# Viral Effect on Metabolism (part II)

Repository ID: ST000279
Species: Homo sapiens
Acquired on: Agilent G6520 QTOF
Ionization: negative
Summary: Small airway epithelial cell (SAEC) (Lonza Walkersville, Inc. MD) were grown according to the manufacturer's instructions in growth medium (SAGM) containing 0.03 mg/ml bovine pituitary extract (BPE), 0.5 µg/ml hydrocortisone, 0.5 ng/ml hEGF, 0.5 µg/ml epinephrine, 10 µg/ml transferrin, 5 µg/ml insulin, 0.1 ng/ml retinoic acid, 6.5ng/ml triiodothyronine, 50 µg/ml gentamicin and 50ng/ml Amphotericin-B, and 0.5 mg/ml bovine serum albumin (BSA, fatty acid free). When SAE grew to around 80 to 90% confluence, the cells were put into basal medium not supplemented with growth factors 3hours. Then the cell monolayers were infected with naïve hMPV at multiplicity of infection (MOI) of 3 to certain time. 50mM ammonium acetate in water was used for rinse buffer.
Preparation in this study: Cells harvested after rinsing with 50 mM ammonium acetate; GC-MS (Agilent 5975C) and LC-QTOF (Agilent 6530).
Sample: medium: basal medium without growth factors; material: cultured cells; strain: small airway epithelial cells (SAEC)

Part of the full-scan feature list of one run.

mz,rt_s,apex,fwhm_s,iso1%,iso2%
119.136,1890,1.2e3,8,-,-
366.052,1891,1.2e3,42,-,-
316.063,1891,1.1e3,99,-,-
263.099,1892,1.1e3,8,-,-
194.984,1894,1.3e3,14,-,-
334.145,1894,1.2e3,7,-,-
196.997,1897,1.4e3,80,-,-
248.052,1898,2.0e3,57,-,-
210.929,1898,1.1e3,7,-,-
473.284,1899,1.1e3,10,-,-
430.974,1900,1.6e3,82,-,-
204.913,1901,1.3e3,51,-,-
390.248,1902,1.1e3,9,-,-
448.265,1903,1.6e3,17,-,-
365.261,1903,1.3e3,45,-,-
334.142,1904,1.1e3,8,-,-
194.939,1905,2.2e3,121,-,-
195.038,1905,1.2e3,30,-,-
459.312,1905,1.1e3,13,-,-
134.973,1908,1.4e3,97,-,-
210.924,1908,1.3e3,9,-,-
307.013,1909,1.7e3,28,-,-
755.456,1911,1.1e3,133,51,-
225.080,1915,2.8e3,247,-,-
188.939,1915,1.4e3,66,-,-
194.985,1916,1.1e3,20,-,-
341.029,1917,1.8e3,54,-,-
230.989,1918,2.9e3,11,-,-
194.057,1920,1.3e3,191,-,-
183.007,1922,1.4e3,42,-,-
461.290,1923,1.1e3,75,-,-
418.249,1924,1.1e3,37,-,-
145.034,1925,1.1e3,42,-,-
287.102,1926,1.2e3,28,-,-
344.995,1926,1.1e3,6,-,-
352.037,1927,1.8e3,41,-,-
325.184,1927,1.7e3,100,-,-
210.925,1927,1.2e3,38,-,-
286.044,1927,1.2e3,8,-,-
344.989,1929,1.6e3,10,-,-
269.246,1930,1.3e3,80,-,-
383.124,1931,1.3e3,13,-,-
263.102,1932,1.4e3,34,-,-
473.285,1933,1.1e3,24,-,-
253.218,1936,2.3e3,7,-,-
397.133,1936,1.2e3,9,-,-
794.949,1937,1.3e3,109,-,-
352.092,1937,1.1e3,6,-,-
347.012,1937,1.1e3,101,-,-
255.027,1938,2.5e3,116,-,-
156.951,1938,1.3e3,18,-,-
116.999,1938,1.2e3,7,-,-
248.049,1939,1.8e3,13,-,-
194.985,1940,1.2e3,13,-,-
307.014,1941,1.8e3,12,-,-
234.051,1942,1.6e3,17,-,-
291.098,1943,1.6e3,16,-,-
194.939,1948,1.8e3,152,-,-
293.177,1948,1.2e3,43,-,-
287.102,1949,1.1e3,12,-,-
291.100,1952,1.4e3,12,-,-
334.143,1953,1.3e3,72,-,-
286.047,1953,1.2e3,93,-,-
210.928,1953,1.2e3,13,-,-
156.950,1954,1.3e3,11,-,-
307.012,1956,2.1e3,114,-,-
174.957,1956,1.9e3,46,-,-
286.912,1956,1.6e3,102,-,-
318.148,1957,1.4e3,91,-,-
344.988,1960,1.4e3,21,-,-
365.263,1960,1.4e3,27,-,-
383.119,1960,1.2e3,32,-,-
388.815,1960,1.1e3,74,-,-
352.037,1963,1.7e3,39,-,-
369.101,1965,1.1e3,20,-,-
174.960,1966,1.3e3,11,-,-
339.196,1968,1.0e3,26,-,-
248.054,1969,1.6e3,16,-,-
276.049,1969,1.2e3,65,-,-
156.951,1970,1.2e3,13,-,-
341.029,1975,2.0e3,81,-,-
269.044,1975,1.5e3,232,-,-
397.135,1976,1.1e3,36,-,-
263.105,1977,1.1e3,11,-,-
339.201,1979,1.1e3,7,-,-
352.088,1980,1.1e3,12,-,-
292.891,1981,1.3e3,122,-,-
195.037,1982,1.1e3,31,-,-
230.991,1983,3.5e3,109,-,-
234.048,1983,1.7e3,220,-,-
210.925,1983,1.3e3,18,-,-
196.995,1986,1.2e3,33,-,-
145.032,1986,1.1e3,54,-,-
248.051,1989,1.9e3,17,-,-
366.052,1989,1.3e3,71,-,-
352.037,1990,1.8e3,56,-,-
271.018,1990,1.6e3,15,-,-
234.046,1990,1.6e3,15,-,-
365.262,1990,1.4e3,33,-,-
269.248,1990,1.3e3,51,-,-
341.026,1991,1.6e3,11,-,-
263.099,1993,1.2e3,15,-,-
199.170,1996,1.6e3,171,-,-
369.101,1997,1.1e3,13,-,-
274.054,1998,3.1e3,332,-,-
447.272,1998,1.2e3,68,-,-
280.984,1999,3.0e3,76,-,-
344.990,1999,1.3e3,37,-,-
248.054,2000,1.8e3,9,-,-
344.996,2000,1.2e3,6,-,-
188.938,2001,1.2e3,13,-,-
461.292,2001,1.1e3,30,-,-
291.102,2002,1.8e3,35,-,-
334.145,2002,1.2e3,42,-,-
112.986,2003,1.2e3,30,-,-
318.145,2003,1.2e3,6,-,-
361.190,2003,1.1e3,56,-,-
250.031,2003,1.1e3,27,-,-
287.103,2005,1.0e3,22,-,-
174.957,2007,1.4e3,38,-,-
204.913,2007,1.2e3,54,-,-
263.101,2007,1.1e3,6,-,-
188.940,2008,1.2e3,23,-,-
174.960,2009,1.3e3,7,-,-
176.982,2009,1.1e3,10,-,-
271.021,2011,2.0e3,24,-,-
530.965,2013,1.1e3,110,-,-
316.062,2013,1.1e3,106,-,-
210.923,2013,1.1e3,16,-,-
156.952,2014,1.1e3,20,-,-
194.985,2015,1.4e3,91,-,-
291.098,2015,1.4e3,16,-,-
341.026,2017,1.4e3,10,-,-
448.259,2017,1.3e3,21,-,-
116.999,2017,1.2e3,87,-,-
237.091,2018,1.6e3,82,-,-
248.050,2019,1.7e3,9,-,-
289.070,2020,1.1e3,9,-,-
318.150,2021,1.3e3,7,-,-
352.856,2021,1.1e3,66,-,-
311.170,2024,1.1e3,15,-,-
287.102,2025,1.3e3,12,-,-
210.926,2026,1.3e3,15,-,-
255.027,2032,2.5e3,83,-,-
287.098,2032,1.2e3,25,-,-
461.288,2032,1.1e3,19,-,-
230.992,2033,3.2e3,21,-,-
281.250,2033,2.2e3,20,28,-
432.260,2033,1.3e3,24,-,-
423.095,2034,1.2e3,47,-,-
248.052,2035,1.9e3,14,-,-
174.958,2035,1.5e3,14,-,-
119.137,2035,1.3e3,10,-,-
307.012,2037,1.8e3,51,-,-
271.018,2038,1.7e3,27,-,-
156.955,2039,1.1e3,6,-,-
183.007,2044,1.9e3,30,-,-
347.012,2044,1.8e3,40,-,-
882.995,2044,1.7e3,5,-,-
691.973,2044,1.4e3,12,-,-
1148.204,2044,1.4e3,10,-,-
293.180,2044,1.4e3,30,-,-
286.046,2044,1.3e3,77,-,-
279.231,2044,1.2e3,21,-,-
807.992,2044,1.2e3,17,-,-
366.054,2044,1.1e3,32,-,-
336.325,2044,1.1e3,11,-,-
255.376,2044,1.1e3,21,-,-
352.036,2046,1.5e3,21,-,-
397.134,2046,1.1e3,60,-,-
271.023,2050,1.8e3,18,-,-
312.989,2052,1.3e3,10,-,-
257.045,2054,1.2e3,108,-,-
265.026,2056,1.1e3,23,-,-
276.049,2060,1.4e3,33,-,-
286.911,2061,1.3e3,45,-,-
391.230,2061,1.1e3,20,-,-
293.176,2062,1.1e3,10,-,-
372.106,2063,1.1e3,16,-,-
344.988,2065,1.4e3,30,-,-
274.055,2066,2.7e3,7,-,-
263.104,2066,1.1e3,19,-,-
234.049,2067,1.5e3,74,-,-
414.253,2067,1.3e3,41,-,-
194.986,2068,1.2e3,27,-,-
291.101,2070,1.7e3,78,-,-
183.006,2075,1.4e3,9,-,-
271.022,2078,1.8e3,33,-,-
276.051,2079,1.2e3,28,-,-
372.110,2079,1.1e3,35,-,-
271.026,2081,1.7e3,8,-,-
234.050,2082,1.4e3,7,-,-
287.101,2084,1.3e3,12,-,-
263.100,2087,1.2e3,25,-,-
